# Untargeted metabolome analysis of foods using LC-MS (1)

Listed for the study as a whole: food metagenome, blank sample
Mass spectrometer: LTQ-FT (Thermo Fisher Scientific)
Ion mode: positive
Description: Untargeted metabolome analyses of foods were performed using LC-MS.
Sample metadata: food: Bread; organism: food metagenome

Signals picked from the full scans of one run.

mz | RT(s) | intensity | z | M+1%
742.540 | 5060 | 9.9e3 | - | -
877.561 | 5060 | 8.8e3 | - | -
688.416 | 5060 | 8.7e3 | - | -
297.242 | 5064 | 2.5e4 | 1 | 27
759.570 | 5066 | 1.1e4 | - | -
886.557 | 5069 | 1.1e4 | - | -
394.628 | 5069 | 9.0e3 | - | -
1249.891 | 5069 | 8.6e3 | 1 | 81
786.521 | 5069 | 8.5e3 | - | -
745.504 | 5073 | 2.1e4 | - | -
516.308 | 5073 | 1.5e4 | - | -
676.497 | 5073 | 1.1e4 | - | -
770.570 | 5073 | 1.1e4 | - | -
575.504 | 5073 | 1.0e4 | - | -
784.577 | 5077 | 2.9e4 | - | -
1197.898 | 5077 | 1.4e4 | 1 | 59
585.296 | 5077 | 1.1e4 | - | -
987.643 | 5080 | 8.5e4 | 1 | 55
374.326 | 5080 | 1.2e4 | - | -
1281.862 | 5080 | 1.1e4 | - | -
691.572 | 5080 | 1.1e4 | - | -
1196.897 | 5083 | 2.2e4 | 1 | 75
852.574 | 5083 | 1.1e4 | - | -
323.240 | 5083 | 9.8e3 | - | -
550.315 | 5086 | 2.2e4 | 1 | 28
791.553 | 5086 | 2.0e4 | - | -
885.550 | 5086 | 2.0e4 | - | -
764.536 | 5086 | 9.8e3 | - | -
1249.869 | 5086 | 9.1e3 | - | -
231.195 | 5089 | 3.9e4 | - | -
213.185 | 5089 | 1.7e4 | - | -
999.642 | 5092 | 4.1e4 | 1 | 57
617.513 | 5092 | 1.1e4 | - | -
818.595 | 5092 | 7.9e3 | - | -
327.271 | 5095 | 2.5e4 | - | -
269.211 | 5095 | 1.5e4 | - | -
764.959 | 5095 | 1.4e4 | - | -
345.282 | 5095 | 9.7e3 | - | -
861.550 | 5098 | 3.0e4 | - | -
1011.645 | 5098 | 2.0e4 | 1 | 53
747.572 | 5098 | 1.7e4 | - | -
876.560 | 5098 | 1.7e4 | 1 | 47
528.306 | 5098 | 1.1e4 | - | -
513.306 | 5098 | 1.1e4 | - | -
369.263 | 5098 | 9.0e3 | - | -
718.536 | 5101 | 1.6e4 | - | -
816.567 | 5101 | 9.7e3 | - | -
763.531 | 5106 | 3.1e4 | - | -
340.284 | 5109 | 1.8e4 | - | -
332.279 | 5109 | 1.1e4 | - | -
691.580 | 5109 | 8.6e3 | - | -
947.611 | 5113 | 2.8e4 | 1 | 68
862.553 | 5113 | 2.2e4 | - | -
374.290 | 5113 | 1.1e4 | - | -
283.263 | 5113 | 1.1e4 | - | -
1157.872 | 5117 | 2.6e4 | - | -
1025.656 | 5121 | 6.5e4 | 1 | 54
830.558 | 5121 | 2.4e4 | - | -
1001.662 | 5121 | 2.1e4 | - | -
1241.840 | 5125 | 3.5e4 | 1 | 95
548.380 | 5125 | 2.1e4 | - | -
263.237 | 5125 | 1.6e4 | - | -
563.831 | 5125 | 1.5e4 | - | -
560.322 | 5125 | 1.5e4 | - | -
454.212 | 5125 | 1.2e4 | - | -
839.169 | 5125 | 1.0e4 | - | -
454.411 | 5125 | 8.9e3 | - | -
1360.870 | 5128 | 9.3e4 | 1 | 72
337.274 | 5128 | 2.9e4 | - | -
718.546 | 5128 | 1.3e4 | - | -
1013.659 | 5131 | 3.7e4 | - | -
436.282 | 5131 | 1.8e4 | - | -
454.391 | 5131 | 1.7e4 | - | -
313.274 | 5131 | 1.6e4 | - | -
514.274 | 5131 | 1.2e4 | - | -
1427.925 | 5135 | 4.7e4 | - | -
518.454 | 5135 | 1.6e4 | - | -
454.176 | 5135 | 1.1e4 | - | -
516.971 | 5138 | 4.1e4 | - | -
973.988 | 5138 | 1.3e4 | - | -
520.163 | 5142 | 3.9e4 | - | -
1120.600 | 5142 | 3.1e4 | - | -
537.335 | 5142 | 3.0e4 | - | -
613.690 | 5142 | 1.5e4 | - | -
815.576 | 5142 | 1.4e4 | - | -
843.095 | 5146 | 5.0e4 | - | -
104.070 | 5146 | 3.6e4 | - | -
748.642 | 5146 | 3.4e4 | - | -
548.803 | 5146 | 3.0e4 | - | -
524.352 | 5146 | 2.8e4 | - | -
521.472 | 5146 | 1.9e4 | - | -
1026.115 | 5146 | 1.9e4 | - | -
521.089 | 5146 | 1.7e4 | - | -
521.038 | 5146 | 1.3e4 | - | -
1033.626 | 5150 | 4.5e4 | - | -
562.949 | 5150 | 4.5e4 | - | -
561.194 | 5150 | 3.6e4 | - | -
520.569 | 5150 | 3.2e4 | 2 | 42
1066.118 | 5150 | 2.8e4 | - | -
483.721 | 5150 | 2.2e4 | - | -
346.788 | 5150 | 2.2e4 | - | -
1041.185 | 5150 | 2.1e4 | - | -
521.234 | 5150 | 2.0e4 | - | -
479.845 | 5150 | 1.8e4 | - | -
559.445 | 5150 | 1.6e4 | - | -
1067.649 | 5152 | 1.1e5 | - | -
547.300 | 5152 | 7.1e4 | 2 | 54
807.469 | 5152 | 5.8e4 | 2 | 51
520.190 | 5152 | 5.7e4 | 1 | 34
964.826 | 5152 | 4.9e4 | - | -
520.488 | 5152 | 4.7e4 | 1 | 35
614.738 | 5152 | 4.4e4 | - | -
520.137 | 5152 | 4.3e4 | 1 | 23
1034.115 | 5152 | 3.3e4 | - | -
1059.670 | 5152 | 3.2e4 | - | -
520.699 | 5152 | 3.0e4 | 2 | 65
520.060 | 5152 | 2.7e4 | 1 | 49
1039.138 | 5152 | 1.8e4 | - | -
519.979 | 5152 | 1.8e4 | - | -
522.867 | 5152 | 1.8e4 | - | -
562.513 | 5152 | 1.8e4 | - | -
1038.562 | 5152 | 1.7e4 | 2 | 147
521.115 | 5152 | 1.6e4 | - | -
204.087 | 5152 | 1.5e4 | - | -
1039.407 | 5156 | 1.1e5 | - | -
1040.089 | 5156 | 4.7e4 | - | -
1059.653 | 5156 | 4.4e4 | - | -
520.085 | 5156 | 4.2e4 | - | -
562.070 | 5156 | 3.8e4 | - | -
560.317 | 5156 | 3.3e4 | - | -
1041.070 | 5156 | 2.7e4 | - | -
520.108 | 5156 | 2.7e4 | - | -
1041.292 | 5156 | 2.6e4 | - | -
520.007 | 5156 | 2.4e4 | - | -
520.646 | 5156 | 2.4e4 | 2 | 42
673.218 | 5156 | 2.4e4 | - | -
832.629 | 5159 | 7.7e4 | - | -
1059.138 | 5159 | 5.2e4 | - | -
962.237 | 5159 | 4.7e4 | - | -
750.201 | 5159 | 4.5e4 | - | -
1039.255 | 5159 | 4.3e4 | - | -
519.216 | 5159 | 4.3e4 | - | -
520.516 | 5159 | 4.1e4 | 2 | 34
104.070 | 5159 | 3.7e4 | - | -
677.021 | 5159 | 3.6e4 | - | -
520.594 | 5159 | 3.4e4 | - | -
518.836 | 5159 | 2.4e4 | - | -
610.564 | 5159 | 2.3e4 | - | -
558.296 | 5159 | 1.9e4 | - | -
1062.675 | 5159 | 1.8e4 | - | -
483.073 | 5159 | 1.8e4 | - | -
542.323 | 5162 | 8.7e4 | 1 | 22
806.470 | 5162 | 7.4e4 | 2 | 111
1308.889 | 5162 | 5.2e4 | - | -
807.966 | 5162 | 5.2e4 | - | -
1301.921 | 5162 | 4.6e4 | - | -
967.416 | 5162 | 3.8e4 | - | -
799.491 | 5162 | 3.4e4 | - | -
1127.636 | 5162 | 2.8e4 | - | -
520.722 | 5162 | 2.5e4 | - | -
539.815 | 5162 | 2.4e4 | - | -
520.032 | 5162 | 2.2e4 | - | -
520.674 | 5162 | 2.0e4 | 2 | 65
207.945 | 5162 | 1.9e4 | - | -
1275.897 | 5166 | 7.0e4 | 1 | 77
799.480 | 5166 | 3.7e4 | - | -
520.542 | 5166 | 3.7e4 | - | -
1302.903 | 5166 | 3.5e4 | - | -
1051.182 | 5166 | 2.6e4 | - | -
520.621 | 5166 | 2.4e4 | - | -
1309.909 | 5166 | 2.2e4 | - | -
847.067 | 5166 | 2.2e4 | - | -
1051.646 | 5166 | 2.1e4 | - | -
287.633 | 5166 | 1.5e4 | - | -
519.382 | 5166 | 1.1e4 | - | -
1059.163 | 5170 | 4.5e4 | - | -
521.142 | 5170 | 7.9e3 | - | -
833.632 | 5174 | 4.9e4 | 1 | 26
1060.149 | 5174 | 1.5e4 | - | -
1225.937 | 5177 | 1.4e4 | - | -
293.211 | 5181 | 3.0e4 | - | -
878.596 | 5184 | 2.7e4 | 1 | 52
1058.654 | 5195 | 5.6e4 | - | -
401.290 | 5195 | 1.7e4 | - | -
198.185 | 5195 | 1.0e4 | - | -
324.207 | 5199 | 2.1e4 | - | -
970.628 | 5203 | 3.1e4 | - | -
962.243 | 5203 | 2.0e4 | - | -
544.300 | 5203 | 2.0e4 | 2 | 72
1037.667 | 5203 | 1.7e4 | - | -
795.981 | 5203 | 1.5e4 | - | -
1063.621 | 5203 | 1.4e4 | - | -
531.317 | 5203 | 1.2e4 | - | -
1054.148 | 5203 | 1.0e4 | - | -
1038.613 | 5207 | 1.0e5 | - | -
263.237 | 5207 | 9.1e4 | 1 | 20
679.390 | 5207 | 8.2e4 | 1 | 37
587.390 | 5207 | 8.1e4 | 1 | 39
396.311 | 5207 | 7.0e4 | 1 | 24
1015.661 | 5207 | 5.8e4 | - | -
555.293 | 5207 | 5.5e4 | 1 | 25
331.204 | 5207 | 3.1e4 | - | -
794.476 | 5207 | 3.1e4 | 2 | 95
562.394 | 5207 | 2.7e4 | - | -
536.309 | 5207 | 2.6e4 | - | -
601.407 | 5207 | 2.2e4 | - | -
802.460 | 5207 | 2.1e4 | - | -
1087.595 | 5207 | 1.8e4 | - | -
283.263 | 5207 | 8.7e3 | - | -
545.299 | 5211 | 4.2e4 | 2 | 42
1086.572 | 5211 | 3.2e4 | - | -
803.465 | 5211 | 3.2e4 | 2 | 73
1061.632 | 5211 | 2.7e4 | - | -
971.616 | 5211 | 1.8e4 | - | -
333.200 | 5211 | 1.5e4 | - | -
1071.621 | 5211 | 1.4e4 | 1 | 70
1122.360 | 5211 | 1.0e4 | - | -
575.505 | 5211 | 9.8e3 | - | -
1304.879 | 5213 | 8.0e4 | 1 | 77
648.432 | 5213 | 2.6e4 | - | -
1278.868 | 5213 | 1.4e4 | - | -
634.421 | 5213 | 9.7e3 | - | -
425.289 | 5219 | 2.2e4 | - | -
1044.637 | 5223 | 5.6e4 | 1 | 54
1208.876 | 5223 | 1.5e4 | - | -
181.159 | 5226 | 1.2e4 | - | -
408.277 | 5230 | 1.7e4 | - | -
818.604 | 5230 | 1.6e4 | - | -
663.450 | 5230 | 1.2e4 | - | -
341.251 | 5234 | 2.7e4 | - | -
564.332 | 5234 | 1.5e4 | - | -
601.522 | 5234 | 1.3e4 | - | -
376.288 | 5234 | 1.1e4 | - | -
558.582 | 5234 | 1.1e4 | - | -
692.522 | 5238 | 9.4e4 | 1 | 45
814.558 | 5238 | 8.1e4 | 1 | 55
746.568 | 5238 | 6.5e4 | 1 | 37
445.332 | 5238 | 3.8e4 | - | -
631.427 | 5238 | 3.5e4 | - | -
468.309 | 5238 | 3.0e4 | - | -
835.527 | 5238 | 2.9e4 | 1 | 64
544.280 | 5238 | 2.8e4 | - | -
675.543 | 5238 | 2.7e4 | - | -
885.551 | 5238 | 2.4e4 | 1 | 71
768.561 | 5238 | 2.4e4 | - | -
518.324 | 5238 | 1.9e4 | - | -
742.536 | 5238 | 1.7e4 | - | -
613.684 | 5238 | 1.5e4 | - | -
779.534 | 5238 | 1.4e4 | - | -
521.431 | 5238 | 1.2e4 | - | -
539.446 | 5242 | 1.1e5 | 1 | 34
927.662 | 5242 | 9.8e4 | 1 | 63
762.528 | 5242 | 9.4e4 | 1 | 44
598.483 | 5242 | 9.3e4 | 1 | 42
730.529 | 5242 | 8.4e4 | 1 | 47
728.563 | 5242 | 8.2e4 | - | -
555.441 | 5242 | 8.1e4 | 1 | 40
681.581 | 5242 | 7.6e4 | 1 | 47
295.227 | 5242 | 7.5e4 | - | -
647.398 | 5242 | 6.8e4 | 1 | 31
808.586 | 5242 | 5.1e4 | 1 | 42
753.603 | 5242 | 4.9e4 | - | -
861.550 | 5242 | 3.5e4 | 1 | 44
475.378 | 5242 | 3.3e4 | - | -
718.537 | 5242 | 3.1e4 | 1 | 44
715.579 | 5242 | 2.9e4 | - | -
876.564 | 5242 | 2.9e4 | 1 | 53
676.490 | 5242 | 2.8e4 | - | -
592.492 | 5242 | 2.7e4 | - | -
573.452 | 5242 | 2.7e4 | - | -
750.563 | 5242 | 2.6e4 | - | -
562.070 | 5242 | 2.5e4 | - | -
768.544 | 5242 | 2.1e4 | - | -
277.216 | 5242 | 1.7e4 | - | -
650.472 | 5242 | 1.7e4 | - | -
770.568 | 5242 | 1.7e4 | 1 | 54
426.289 | 5242 | 1.5e4 | - | -
343.267 | 5242 | 1.5e4 | - | -
520.715 | 5242 | 1.3e4 | - | -
572.488 | 5242 | 1.2e4 | - | -
846.548 | 5242 | 1.1e4 | - | -
744.552 | 5246 | 6.5e4 | 1 | 44
729.593 | 5246 | 6.5e4 | - | -
725.556 | 5246 | 4.2e4 | - | -
759.560 | 5246 | 2.8e4 | - | -
718.525 | 5246 | 2.2e4 | - | -
878.584 | 5246 | 1.9e4 | - | -
557.578 | 5246 | 1.5e4 | - | -
636.461 | 5246 | 1.0e4 | - | -
311.222 | 5246 | 8.9e3 | - | -
504.306 | 5249 | 4.0e4 | - | -
778.532 | 5249 | 2.8e4 | - | -
987.648 | 5249 | 2.3e4 | - | -
392.188 | 5249 | 1.3e4 | - | -
558.293 | 5253 | 4.9e4 | - | -
598.317 | 5253 | 3.9e4 | - | -
357.228 | 5257 | 3.7e4 | - | -
832.629 | 5261 | 9.3e4 | 1 | 59
104.070 | 5270 | 4.8e4 | - | -
539.312 | 5274 | 7.8e4 | - | -
1301.908 | 5274 | 6.0e4 | - | -
1276.906 | 5274 | 5.5e4 | - | -
807.470 | 5276 | 5.2e4 | - | -
1037.529 | 5276 | 4.9e4 | - | -
1061.648 | 5276 | 4.8e4 | - | -
518.460 | 5279 | 5.4e4 | - | -
1037.850 | 5279 | 4.1e4 | - | -
519.981 | 5287 | 7.3e4 | - | -
520.646 | 5287 | 6.6e4 | 2 | 70
559.447 | 5287 | 5.4e4 | - | -
516.728 | 5287 | 4.2e4 | - | -
104.070 | 5290 | 1.1e5 | - | -
520.594 | 5290 | 9.1e4 | - | -
481.129 | 5290 | 8.9e4 | - | -
524.350 | 5290 | 8.4e4 | - | -
1051.197 | 5290 | 6.8e4 | - | -
677.017 | 5294 | 1.0e5 | - | -
346.788 | 5294 | 1.0e5 | - | -
1124.115 | 5294 | 9.8e4 | - | -
520.109 | 5294 | 9.1e4 | - | -
208.145 | 5294 | 8.8e4 | - | -
520.722 | 5294 | 8.7e4 | - | -
560.759 | 5294 | 8.2e4 | - | -
479.848 | 5294 | 6.1e4 | - | -
521.235 | 5294 | 5.9e4 | - | -
520.515 | 5298 | 1.1e5 | - | -
1124.102 | 5298 | 1.0e5 | - | -
1122.363 | 5298 | 8.1e4 | - | -
1068.136 | 5298 | 8.0e4 | - | -
1037.322 | 5298 | 5.6e4 | - | -
1043.178 | 5298 | 5.5e4 | - | -
1036.686 | 5298 | 5.5e4 | - | -
520.085 | 5301 | 9.4e4 | - | -
1038.150 | 5301 | 8.9e4 | - | -
520.672 | 5301 | 7.9e4 | - | -
520.008 | 5301 | 7.1e4 | - | -
1037.107 | 5301 | 5.7e4 | - | -
521.064 | 5301 | 5.1e4 | - | -
1043.378 | 5301 | 4.7e4 | - | -
1042.024 | 5305 | 1.1e5 | - | -
520.137 | 5305 | 1.1e5 | - | -
520.059 | 5305 | 8.6e4 | - | -
518.832 | 5305 | 7.1e4 | - | -
748.642 | 5308 | 1.0e5 | - | -
520.699 | 5308 | 8.6e4 | - | -
520.568 | 5311 | 7.9e4 | - | -
1067.142 | 5314 | 1.1e5 | - | -
520.984 | 5314 | 7.3e4 | - | -
1037.945 | 5314 | 5.6e4 | - | -
521.234 | 5314 | 4.7e4 | - | -
1307.877 | 5317 | 6.9e4 | - | -
483.721 | 5317 | 6.5e4 | - | -
1051.639 | 5317 | 4.3e4 | - | -
521.472 | 5321 | 6.7e4 | - | -
613.690 | 5321 | 6.2e4 | - | -
547.298 | 5321 | 5.9e4 | - | -
1066.119 | 5321 | 4.7e4 | - | -
521.090 | 5321 | 3.0e4 | - | -
1120.592 | 5332 | 7.7e4 | - | -
1276.899 | 5332 | 7.1e4 | - | -
1127.635 | 5332 | 6.7e4 | - | -
518.087 | 5332 | 3.3e4 | - | -
521.169 | 5332 | 3.0e4 | - | -
964.817 | 5335 | 9.7e4 | - | -
807.474 | 5335 | 5.7e4 | 2 | 66
1051.193 | 5335 | 4.8e4 | - | -
798.986 | 5335 | 3.8e4 | - | -
543.325 | 5338 | 3.8e4 | - | -
1308.877 | 5341 | 5.7e4 | - | -
1275.895 | 5345 | 8.5e4 | - | -
1066.632 | 5355 | 5.9e4 | - | -
832.627 | 5359 | 1.1e5 | 1 | 61
1309.898 | 5359 | 2.6e4 | - | -
848.516 | 5363 | 6.1e4 | 1 | 51
1302.913 | 5363 | 4.1e4 | - | -
677.024 | 5363 | 2.1e4 | - | -
560.322 | 5363 | 2.0e4 | - | -
1117.649 | 5370 | 1.6e4 | - | -
1301.908 | 5374 | 5.9e4 | - | -
598.317 | 5374 | 2.3e4 | - | -
1303.925 | 5374 | 1.7e4 | - | -
798.973 | 5374 | 1.0e4 | - | -
804.490 | 5377 | 7.9e4 | 1 | 44
568.458 | 5377 | 2.7e4 | - | -
815.568 | 5377 | 2.7e4 | - | -
791.563 | 5377 | 1.5e4 | - | -
1225.917 | 5379 | 1.8e4 | - | -
793.526 | 5379 | 8.6e3 | - | -
879.601 | 5383 | 1.6e4 | - | -
1277.894 | 5387 | 2.4e4 | - | -
510.360 | 5387 | 1.1e4 | - | -
707.592 | 5387 | 9.5e3 | - | -
846.072 | 5387 | 8.3e3 | - | -
249.206 | 5390 | 1.2e4 | - | -
311.222 | 5390 | 8.7e3 | - | -
987.644 | 5394 | 8.8e4 | 1 | 47
1277.914 | 5394 | 2.1e4 | - | -
635.416 | 5394 | 1.1e4 | - | -
1010.643 | 5394 | 8.2e3 | - | -
1004.619 | 5394 | 7.9e3 | - | -
